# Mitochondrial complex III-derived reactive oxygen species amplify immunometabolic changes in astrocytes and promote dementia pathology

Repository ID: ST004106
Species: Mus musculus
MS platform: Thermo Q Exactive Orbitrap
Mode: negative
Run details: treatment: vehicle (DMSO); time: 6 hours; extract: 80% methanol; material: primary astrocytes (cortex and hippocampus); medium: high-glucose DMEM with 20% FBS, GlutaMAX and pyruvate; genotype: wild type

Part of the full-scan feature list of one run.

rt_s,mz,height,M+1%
747,510.844,4.3e5,-
748,414.845,5.9e6,-
748,194.934,1.4e6,-
748,287.995,9.0e5,7
748,194.875,7.4e5,-
748,96.944,5.8e5,-
749,152.996,6.1e5,-
751,112.040,1.5e6,9
751,194.961,6.1e5,-
752,96.969,2.2e8,-
752,190.018,1.5e6,-
752,176.929,1.4e6,-
752,334.879,1.4e6,9
752,175.025,7.6e5,-
752,194.929,4.4e5,-
753,512.822,5.2e6,6
753,119.035,3.0e6,-
754,221.066,4.7e5,-
755,96.969,1.8e8,-
758,259.022,9.8e5,-
758,356.999,4.7e5,-
759,178.972,7.5e5,-
760,124.040,7.6e5,-
762,89.024,1.6e6,-
763,128.035,3.6e6,-
764,197.895,5.1e5,-
765,610.799,7.8e5,-
765,289.115,6.4e5,14
765,135.945,4.6e5,-
767,146.017,7.1e5,-
768,196.894,4.1e6,-
768,119.035,2.9e6,5
769,89.024,1.5e6,-
769,122.025,4.5e5,-
770,242.991,4.2e5,-
771,145.014,1.4e7,6
771,101.024,3.4e6,5
771,163.025,2.5e6,6
774,133.014,1.8e7,1
774,412.882,1.3e6,-
774,289.033,4.4e5,8
778,155.002,1.2e6,-
780,124.040,7.8e5,-
781,96.969,2.4e7,-
781,115.004,4.8e6,-
781,238.976,1.3e6,6
781,184.001,7.0e5,-
781,122.025,4.3e5,-
783,133.014,1.0e8,4
784,275.021,1.0e6,9
784,230.991,7.4e5,6
784,168.991,5.3e5,-
786,133.014,1.2e8,5
788,115.004,7.7e6,5
789,71.014,4.8e5,-
791,723.911,9.4e5,25
793,263.475,1.6e7,24
793,505.988,9.1e6,12
793,293.486,6.7e6,26
793,312.463,1.4e6,25
793,625.934,1.3e6,33
793,426.022,1.2e6,13
794,587.978,6.7e6,27
794,201.025,3.8e6,11
794,264.473,2.0e6,4
794,311.469,4.3e5,27
795,294.484,9.4e5,5
795,281.463,6.0e5,28
795,527.956,5.5e5,46
797,565.047,1.6e7,18
801,134.047,8.4e5,-
802,78.959,9.2e5,-
806,334.879,8.0e5,5
806,402.995,6.2e5,9
810,161.009,1.3e6,6
811,254.913,1.7e6,-
812,314.905,5.7e5,-
815,175.036,1.6e6,6
815,132.030,6.5e5,5
816,152.986,5.9e5,-
817,356.999,4.2e5,8
819,259.022,1.6e6,7
819,272.000,5.0e5,8
821,342.929,4.2e5,6
823,96.970,8.0e6,-
823,262.963,1.1e6,-
826,611.144,2.9e6,26
826,305.068,2.4e6,23
830,184.985,2.5e7,3
830,284.911,9.3e5,-
831,370.978,9.6e6,7
831,282.962,2.5e6,4
831,394.924,4.3e5,10
833,324.918,5.8e5,5
834,155.002,1.2e6,-
834,226.942,6.9e5,-
836,141.017,1.7e6,-
839,96.970,6.8e6,-
840,155.002,1.2e6,-
844,96.970,6.4e6,-
844,259.013,5.7e5,-
846,194.906,9.5e5,-
847,216.928,5.5e5,-
849,353.004,5.0e5,8
853,78.959,1.4e6,-
855,141.017,1.7e6,-
855,168.981,9.6e5,4
856,352.968,5.2e5,7
856,264.951,4.2e5,-
857,244.952,1.5e6,2
859,96.969,4.8e6,-
861,166.975,1.3e7,3
861,334.957,5.1e6,8
861,78.959,2.0e6,-
862,141.017,1.7e6,-
862,266.900,1.2e6,-
862,394.924,4.3e5,12
865,264.942,1.8e7,3
865,176.926,2.5e6,-
866,251.961,2.6e6,-
866,281.972,1.5e6,25
867,482.961,1.5e6,11
867,564.951,1.3e6,24
870,194.927,2.6e7,0
870,96.960,1.1e7,0
870,216.909,1.2e6,-
870,282.953,7.9e5,-
870,252.463,5.2e5,-
870,196.885,4.7e5,-
870,195.927,4.2e5,-
872,174.937,1.2e6,-
876,194.936,1.1e6,-
876,131.082,4.1e5,7
879,119.035,2.7e6,-
880,563.967,4.4e5,22
880,122.025,4.3e5,-
881,281.480,1.8e6,24
881,481.977,6.4e5,12
884,191.016,4.8e5,-
887,294.993,8.0e5,-
888,273.010,1.2e6,15
888,124.040,8.0e5,-
889,191.020,5.2e7,7
889,111.009,1.6e6,6
890,87.009,5.5e5,-
893,173.009,4.4e6,7
893,129.019,1.9e6,6
896,141.017,1.8e6,-
897,155.002,1.2e6,-
905,159.114,4.6e5,8
910,141.017,1.8e6,-
911,216.928,4.2e5,-
912,194.946,9.1e5,-
914,96.970,3.4e6,-
915,174.947,7.9e5,-
921,216.981,4.7e5,8
924,521.983,4.4e5,14
925,271.473,1.0e6,22
927,301.483,6.7e5,26
927,603.974,4.3e5,25
937,141.017,1.8e6,-
946,579.027,1.2e6,17
947,145.098,1.1e7,0
948,146.101,7.1e5,3
948,179.014,6.0e5,-
961,155.002,1.2e6,-
976,155.002,1.2e6,-
976,255.107,5.3e5,-
976,271.081,4.5e5,7
978,173.104,8.6e6,6
978,131.082,6.8e5,6
983,141.017,2.0e6,-
988,155.002,1.2e6,-
992,141.017,2.0e6,-
997,155.002,1.1e6,-
1005,155.002,1.2e6,-
1005,124.040,7.9e5,-
1011,302.052,2.0e6,12
1012,320.062,6.7e6,12
1017,116.928,2.7e6,-
1021,194.906,4.6e6,-
1021,272.883,7.8e5,-
1021,195.906,7.4e5,-
1025,141.017,2.2e6,-
1025,221.025,8.1e5,-
1032,141.017,2.2e6,5
1041,155.002,1.2e6,-
1049,179.014,7.6e5,-
1050,178.973,5.4e5,-
1052,141.017,2.4e6,-
